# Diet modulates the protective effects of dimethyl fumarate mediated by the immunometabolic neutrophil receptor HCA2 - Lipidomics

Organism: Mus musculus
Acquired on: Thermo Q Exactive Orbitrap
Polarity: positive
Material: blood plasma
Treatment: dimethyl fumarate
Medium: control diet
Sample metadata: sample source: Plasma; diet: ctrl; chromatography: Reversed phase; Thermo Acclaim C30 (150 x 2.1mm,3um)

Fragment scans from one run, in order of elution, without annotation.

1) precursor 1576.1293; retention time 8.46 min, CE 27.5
184.0740 999
185.0778 44

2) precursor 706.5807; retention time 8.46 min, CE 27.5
86.0967 42
184.0741 999
185.0776 114
186.0784 94

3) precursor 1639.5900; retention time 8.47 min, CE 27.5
184.0740 999
185.0774 60

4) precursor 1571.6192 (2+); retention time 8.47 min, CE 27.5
542.4918 401
550.3346 104
623.5057 110
645.4878 999
646.4919 242
666.4882 450
667.4852 92
725.5603 236
726.5620 80
769.4800 665
770.4877 216
806.5670 288
828.5541 493
829.5578 172

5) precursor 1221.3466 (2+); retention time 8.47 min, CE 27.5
184.0740 999
185.0773 97
448.4045 78
645.4847 395
646.4957 286
769.4765 200
770.4919 192
806.5844 94
828.5756 92
1055.5203 86
1415.4202 97
1421.4493 102
1461.4397 108
2010.4530 94

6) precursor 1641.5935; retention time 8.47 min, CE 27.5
184.0740 999
185.0775 150
186.0784 44

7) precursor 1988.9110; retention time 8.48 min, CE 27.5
146.9821 183
184.0740 999
542.4911 262
543.4941 157
645.4888 668
646.4918 420
647.4941 181
666.4851 189
667.4877 139
671.5064 93
769.4813 280
770.4800 214
828.5503 202
829.5651 138

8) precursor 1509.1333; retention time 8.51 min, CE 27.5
184.0740 999

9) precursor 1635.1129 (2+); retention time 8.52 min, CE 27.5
623.5052 105
624.5091 41
645.4877 999
646.4909 483
769.4802 562
770.4836 315
828.5536 472
829.5577 309

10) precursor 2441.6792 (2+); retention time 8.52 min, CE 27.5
623.5052 109
645.4880 999
646.4909 395
647.4939 72
769.4802 750
770.4839 303
771.4852 75
828.5543 941
829.5588 447
830.5588 54
1635.1167 69

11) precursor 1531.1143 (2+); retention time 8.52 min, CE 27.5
542.4924 665
623.5084 48
645.4880 494
666.4854 999
725.5603 620
769.4797 384
828.5556 440

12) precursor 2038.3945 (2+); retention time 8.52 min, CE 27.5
623.5046 104
645.4874 999
646.4902 367
647.4973 57
769.4798 666
770.4825 273
771.4920 58
828.5536 695
829.5574 326
830.5626 53

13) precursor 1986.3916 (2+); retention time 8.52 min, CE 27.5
542.4910 266
543.4973 73
623.5057 84
645.4872 999
646.4883 279
666.4856 343
667.4936 96
725.5604 268
726.5631 88
769.4803 661
770.4837 229
828.5545 859
829.5549 257

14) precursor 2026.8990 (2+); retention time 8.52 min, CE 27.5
623.5068 95
645.4882 999
646.4931 408
647.4983 64
671.5075 94
672.5154 66
769.4818 610
770.4838 242
771.4844 67
806.5750 204
828.5540 822
829.5599 317
830.5663 60
854.5742 88

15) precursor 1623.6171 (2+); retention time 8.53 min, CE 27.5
478.3321 74
550.3333 146
623.5067 134
645.4875 999
646.4957 260
666.4892 80
769.4816 595
770.4838 178
806.5725 275
807.5747 67
828.5536 643
829.5599 281
960.2210 69
1600.8934 63

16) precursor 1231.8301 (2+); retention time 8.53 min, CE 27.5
623.5079 99
645.4880 999
646.4911 283
769.4803 475
770.4816 141
828.5528 330
829.5574 96

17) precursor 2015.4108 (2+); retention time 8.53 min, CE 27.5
542.4933 320
645.4916 999
646.4942 582
666.4844 370
671.5036 256
769.4775 747
770.4839 269
806.5775 782
828.5568 908
829.5527 338
830.5622 222
1094.2578 225
1516.9065 221
2453.8052 249

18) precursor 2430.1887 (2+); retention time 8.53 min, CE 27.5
542.4871 151
595.7743 140
645.4884 999
646.4898 412
666.4918 163
671.5076 364
769.4793 737
770.4832 344
795.4985 169
806.5729 175
828.5574 936
829.5610 490
854.5739 195
1593.2006 184

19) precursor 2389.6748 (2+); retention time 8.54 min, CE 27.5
542.4937 201
645.4869 999
646.4940 232
666.4853 212
671.5084 113
725.5581 325
726.5699 90
769.4814 801
770.4868 196
828.5557 890
829.5541 290
1564.3071 92
1864.1014 90
3258.7532 96

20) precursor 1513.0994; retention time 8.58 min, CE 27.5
184.0739 999
185.0768 71

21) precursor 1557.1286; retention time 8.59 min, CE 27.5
146.9819 184
184.0737 304
542.4921 999
543.4927 454
577.5649 367
666.4833 624
667.4910 424
671.5035 645
672.5098 363
701.5604 212
725.5629 273
726.5626 179
795.5006 180
1052.1777 132

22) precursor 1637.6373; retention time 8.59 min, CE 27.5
146.9826 47
184.0740 999
645.4880 76
646.4897 100
647.4957 66

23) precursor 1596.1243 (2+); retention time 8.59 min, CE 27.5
542.4950 715
577.5613 265
623.5054 241
645.4893 993
646.4932 292
666.4860 999
671.5075 661
701.5577 259
725.5621 506
760.6318 265
769.4794 832
828.5507 744
854.5745 370
2151.3608 206

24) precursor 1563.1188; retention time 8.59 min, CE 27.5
146.9829 67
184.0739 999
185.0773 45
467.5795 42
542.4946 47
577.5671 88
578.5714 85
645.4857 69
646.4980 44
666.4988 64
667.4893 49
701.5579 89

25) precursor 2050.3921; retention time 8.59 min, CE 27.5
146.9819 110
184.0734 193
577.5640 94
623.5059 100
645.4875 999
646.4935 145
671.5035 245
701.5542 85
769.4870 303
795.5045 144
828.5569 194
854.5693 128
1063.9668 87
1548.6718 92

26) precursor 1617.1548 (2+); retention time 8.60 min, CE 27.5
542.4916 326
577.5654 505
645.4919 999
646.4914 354
666.4925 345
671.5054 729
701.5552 437
725.5546 506
760.6359 444
769.4828 957
828.5587 805
829.5516 365
2152.5735 296
2297.2192 339

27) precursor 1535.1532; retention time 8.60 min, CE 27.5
184.0739 999

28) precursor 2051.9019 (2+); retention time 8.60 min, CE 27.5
577.5633 172
645.4863 999
646.4911 703
671.5070 427
672.5072 254
701.5587 231
760.6356 164
769.4780 742
770.4843 344
795.4948 322
828.5553 894
829.5637 496
854.5753 233
855.5745 199

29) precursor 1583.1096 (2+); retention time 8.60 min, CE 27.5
336.1496 114
542.4926 284
577.5698 152
645.4895 999
666.4858 470
701.5625 241
725.5616 294
760.6390 148
769.4800 523
828.5540 630
1133.0991 131
2503.8538 151
2660.3130 153
2723.0635 176

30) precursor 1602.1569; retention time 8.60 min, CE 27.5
146.9817 141
184.0739 999
508.1179 106
577.5659 186
578.5648 100
621.4934 91
645.4862 341
646.4949 189
671.5050 77
701.5573 127
760.6359 74
769.4784 101
828.5534 78
1460.4354 68
